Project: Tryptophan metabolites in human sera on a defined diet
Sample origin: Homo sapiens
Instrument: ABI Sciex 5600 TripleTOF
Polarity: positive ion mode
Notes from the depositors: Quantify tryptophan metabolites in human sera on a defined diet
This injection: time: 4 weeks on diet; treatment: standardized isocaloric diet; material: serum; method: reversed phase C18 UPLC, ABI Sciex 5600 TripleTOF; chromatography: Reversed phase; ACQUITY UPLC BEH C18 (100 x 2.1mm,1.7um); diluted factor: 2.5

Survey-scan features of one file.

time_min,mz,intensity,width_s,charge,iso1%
12.69,319.226,7.5e2,12,-,-
12.69,368.283,6.7e2,21,-,-
12.69,381.357,6.3e2,14,-,-
12.69,353.025,5.2e2,7,-,-
12.69,251.026,4.9e2,9,-,-
12.69,193.141,3.1e2,21,-,-
12.69,279.225,2.9e2,14,-,-
12.69,333.207,2.8e2,39,-,-
12.69,95.093,2.1e2,60,-,-
12.69,263.192,2.0e2,60,-,-
12.69,94.072,1.2e2,64,-,-
12.69,164.161,1.0e2,18,-,-
12.73,279.263,7.9e2,37,1,21
12.73,398.809,5.7e2,21,-,-
12.73,331.040,5.3e2,9,-,-
12.73,124.098,4.9e2,53,-,-
12.73,184.093,4.9e2,21,-,-
12.73,330.300,4.3e2,18,-,-
12.73,393.343,4.1e2,21,-,-
12.73,441.301,4.0e2,23,-,-
12.73,381.275,3.9e2,9,-,-
12.73,365.238,3.9e2,16,-,-
12.73,409.269,3.5e2,37,-,-
12.73,215.150,2.9e2,12,-,-
12.73,199.116,2.9e2,14,-,-
12.73,240.220,2.8e2,21,-,-
12.73,306.314,2.4e2,21,-,-
12.73,165.107,2.2e2,39,-,-
12.73,149.108,2.1e2,7,-,-
12.73,336.168,2.0e2,74,-,-
12.73,385.324,1.9e2,21,-,-
12.73,223.156,1.7e2,21,-,-
12.73,153.105,1.6e2,44,-,-
12.73,207.160,1.5e2,9,-,-
12.73,137.109,1.3e2,23,-,-
12.73,323.185,1.3e2,25,-,-
12.73,170.135,1.3e2,32,-,-
12.77,157.101,4.8e2,12,-,-
12.77,179.162,1.3e2,30,-,-
12.77,412.821,1.1e2,11,-,-
